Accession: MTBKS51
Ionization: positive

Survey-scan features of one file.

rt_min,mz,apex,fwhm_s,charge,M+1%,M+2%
17.39,703.659,4.7e1,4,-,-,-
17.39,525.387,4.5e1,4,-,-,-
17.39,557.456,1.1e2,5,-,-,-
17.39,704.661,1.0e2,13,-,-,-
17.39,459.332,9.9e1,4,-,-,-
17.39,675.618,8.8e1,6,-,-,-
17.39,555.446,7.8e1,3,-,-,-
17.39,715.590,7.7e1,5,-,-,-
17.39,679.662,6.6e1,5,-,-,-
17.39,918.676,6.0e1,7,-,-,-
17.39,623.492,5.1e1,4,-,-,-
17.39,752.650,4.6e1,3,-,-,-
17.40,635.594,1.4e2,6,-,-,-
17.40,589.521,1.3e2,19,-,-,-
17.40,697.576,9.0e1,5,-,-,-
17.41,821.573,1.1e2,6,1,57,-
17.41,780.539,1.1e2,3,-,-,-
17.41,515.409,1.1e2,6,-,-,-
17.41,611.606,9.1e1,6,-,-,-
17.41,659.598,8.6e1,3,-,-,-
17.41,483.445,8.4e1,3,-,-,-
17.41,411.353,8.3e1,8,-,-,-
17.41,713.586,7.4e1,5,-,-,-
17.41,708.635,6.9e1,4,-,-,-
17.41,791.588,5.4e1,5,-,-,-
17.42,503.410,1.4e2,17,-,-,-
17.42,468.429,1.2e2,3,-,-,-
17.42,658.607,1.1e2,4,-,-,-
17.42,649.612,1.1e2,6,-,-,-
17.42,786.606,9.7e1,12,-,-,-
17.42,541.423,8.8e1,16,-,-,-
17.42,659.493,7.4e1,7,-,-,-
17.42,371.270,7.1e1,5,-,-,-
17.42,409.344,7.1e1,17,-,-,-
17.42,399.311,6.4e1,7,-,-,-
17.42,716.667,6.4e1,5,-,-,-
17.42,433.341,5.4e1,8,-,-,-
17.42,291.248,4.7e1,18,-,-,-
17.43,553.531,1.3e2,6,-,-,-
17.43,777.532,1.3e2,4,-,-,-
17.43,495.447,1.2e2,10,-,-,-
17.43,671.568,1.0e2,9,-,-,-
17.43,690.660,1.0e2,5,-,-,-
17.43,415.287,8.5e1,4,-,-,-
17.43,420.338,7.8e1,14,-,-,-
17.43,381.313,6.2e1,8,-,-,-
17.43,406.329,5.4e1,11,-,-,-
17.43,788.610,5.2e1,4,-,-,-
17.43,920.685,4.6e1,8,-,-,-
17.44,452.398,1.4e2,3,-,-,-
17.44,565.530,1.4e2,4,-,-,-
17.44,513.409,1.0e2,4,-,-,-
17.44,462.388,9.8e1,14,-,-,-
17.44,623.607,9.7e1,5,-,-,-
17.44,706.686,8.4e1,5,-,-,-
17.45,517.426,1.2e2,10,-,-,-
17.45,488.405,8.9e1,3,-,-,-
17.45,459.340,8.8e1,3,-,-,-
17.45,814.470,1.4e2,3,-,-,-
17.45,658.496,1.4e2,23,-,-,-
17.45,335.268,1.2e2,6,-,-,-
17.45,599.509,9.9e1,6,-,-,-
17.45,395.329,8.0e1,12,-,-,-
17.45,675.631,7.1e1,7,-,-,-
17.45,732.687,5.6e1,3,-,-,-
17.45,514.512,5.2e1,4,-,-,-
17.46,631.541,1.3e2,4,-,-,-
17.46,664.645,1.3e2,5,-,-,-
17.46,828.486,1.3e2,2,-,-,-
17.46,775.513,1.0e2,4,-,-,-
17.46,820.567,1.0e2,4,-,-,-
17.46,475.388,1.0e2,4,-,-,-
17.46,876.595,9.3e1,3,1,69,-
17.46,845.564,9.2e1,3,-,-,-
17.46,651.632,8.3e1,14,-,-,-
17.46,787.417,7.4e1,3,-,-,-
17.46,469.437,6.4e1,7,-,-,-
17.46,834.216,6.0e1,9,-,-,-
17.46,367.307,4.1e1,4,-,-,-
17.47,526.517,1.3e2,14,-,-,-
17.47,569.457,1.1e2,6,-,-,-
17.47,682.606,1.1e2,4,-,-,-
17.47,497.464,9.8e1,14,-,-,-
17.47,408.346,9.7e1,17,-,-,-
17.47,516.428,9.0e1,4,-,-,-
17.47,397.334,9.0e1,23,-,-,-
17.47,754.622,7.4e1,4,-,-,-
17.47,719.522,4.8e1,4,-,-,-
17.48,509.463,1.5e2,9,-,-,-
17.48,587.506,1.1e2,3,-,-,-
17.48,689.509,1.0e2,10,-,-,-
17.48,498.487,1.0e2,9,-,-,-
17.48,724.609,7.5e1,4,-,-,-
17.48,660.479,6.4e1,9,-,-,-
17.48,527.528,5.2e1,7,-,-,-
17.48,322.286,4.9e1,4,-,-,-
17.48,195.122,3.9e1,4,-,-,-
17.49,698.587,1.4e2,13,-,-,-
17.49,585.471,1.3e2,15,-,-,-
17.49,561.494,1.2e2,4,-,-,-
17.49,643.544,1.2e2,4,-,-,-
17.49,657.558,1.1e2,5,-,-,-
17.49,638.635,1.0e2,4,1,51,-
17.49,655.556,9.8e1,9,-,-,-
17.49,617.561,9.3e1,3,-,-,-
17.49,379.295,8.1e1,8,-,-,-
17.49,500.398,8.0e1,10,-,-,-
17.49,832.207,7.9e1,17,-,-,-
17.49,726.627,7.5e1,3,-,-,-
17.49,484.478,7.2e1,14,-,-,-
17.49,653.537,6.8e1,6,-,-,-
17.49,644.473,6.2e1,6,-,-,-
17.50,424.359,1.5e2,5,-,-,-
17.50,654.557,1.4e2,3,-,-,-
17.50,476.400,1.2e2,11,-,-,-
17.50,688.644,1.1e2,6,-,-,-
17.50,645.483,1.0e2,4,-,-,-
17.50,696.591,1.0e2,4,-,-,-
17.50,714.560,8.1e1,4,-,-,-
17.50,702.663,7.7e1,22,-,-,-
17.50,417.308,7.6e1,7,-,-,-
17.50,406.331,5.4e1,6,-,-,-
17.50,525.487,1.3e2,4,-,-,-
17.50,635.602,1.2e2,9,-,-,-
17.50,539.519,1.1e2,5,-,-,-
17.50,423.346,1.0e2,5,-,-,-
17.50,637.615,1.0e2,11,-,-,-
17.50,391.284,9.2e1,6,-,-,-
17.50,724.625,8.1e1,4,-,-,-
17.50,405.308,7.2e1,15,-,-,-
17.50,511.377,5.4e1,3,-,-,-
17.50,621.398,4.2e1,4,-,-,-
17.51,633.580,1.4e2,5,-,-,-
17.51,424.365,1.4e2,10,-,-,-
17.51,543.440,1.1e2,5,-,-,-
17.51,690.663,1.1e2,6,-,-,-
17.51,713.602,7.3e1,6,-,-,-
17.51,673.495,5.8e1,4,-,-,-
17.51,497.374,4.7e1,3,-,-,-
17.52,621.589,1.4e2,5,-,-,-
17.52,515.416,1.1e2,6,-,-,-
17.52,631.560,1.1e2,3,-,-,-
17.52,671.549,1.0e2,4,-,-,-
17.52,639.522,9.7e1,4,-,-,-
17.52,616.452,9.3e1,2,-,-,-
17.52,397.337,9.1e1,4,-,-,-
17.52,692.670,8.4e1,4,-,-,-
17.52,554.442,7.9e1,9,-,-,-
17.52,715.576,6.9e1,7,-,-,-
17.52,435.349,6.7e1,4,-,-,-
17.52,747.531,6.6e1,10,-,-,-
17.52,398.352,5.5e1,6,-,-,-
17.52,368.315,5.4e1,7,-,-,-
17.52,418.320,4.4e1,5,-,-,-
17.53,670.564,1.4e2,4,-,-,-
17.53,485.376,1.4e2,7,-,-,-
17.53,479.418,1.2e2,11,-,-,-
17.53,697.571,8.0e1,5,-,-,-
17.53,727.585,6.4e1,3,-,-,-
17.53,717.527,5.6e1,4,-,-,-
17.53,514.520,4.5e1,7,-,-,-
17.53,428.411,3.9e1,7,-,-,-
17.54,626.545,1.3e2,7,-,-,-
17.54,512.501,1.3e2,5,-,-,-
17.54,366.315,1.3e2,7,-,-,-
17.54,481.431,1.2e2,28,-,-,-
17.54,511.481,1.1e2,14,-,-,-
17.54,470.446,9.3e1,6,-,-,-
17.54,447.360,8.4e1,4,-,-,-
17.54,448.381,7.7e1,7,-,-,-
17.54,411.347,7.3e1,9,-,-,-
17.54,417.303,7.3e1,5,-,-,-
17.54,610.171,5.6e1,7,-,-,-
17.54,856.647,3.6e1,6,-,-,-
17.55,514.410,1.0e2,8,-,-,-
17.55,517.432,9.8e1,5,-,-,-
17.55,429.305,9.0e1,3,-,-,-
17.55,434.369,8.5e1,9,-,-,-
17.55,706.682,8.0e1,6,-,-,-
17.55,611.612,8.0e1,8,-,-,-
17.55,716.671,7.0e1,6,-,-,-
17.55,707.476,6.0e1,4,-,-,-
17.55,689.655,5.6e1,8,-,-,-
17.55,382.336,4.3e1,6,-,-,-
17.56,638.628,1.4e2,10,-,-,-
17.56,598.504,1.3e2,4,-,-,-
17.56,533.461,1.3e2,13,-,-,-
17.56,647.590,1.1e2,4,-,-,-
17.56,677.624,8.7e1,4,-,-,-
17.56,423.341,8.4e1,8,-,-,-
17.56,426.387,8.0e1,19,-,-,-
17.56,102.089,6.5e1,9,-,-,-
17.56,790.567,6.2e1,11,-,-,-
17.56,760.182,4.7e1,4,-,-,-
17.56,800.618,4.3e1,5,-,-,-
17.56,465.401,1.3e2,22,-,-,-
17.56,685.562,1.2e2,4,-,-,-
17.56,476.406,1.2e2,13,-,-,-
17.57,712.601,1.1e2,19,-,-,-
17.57,422.358,9.3e1,42,-,-,-
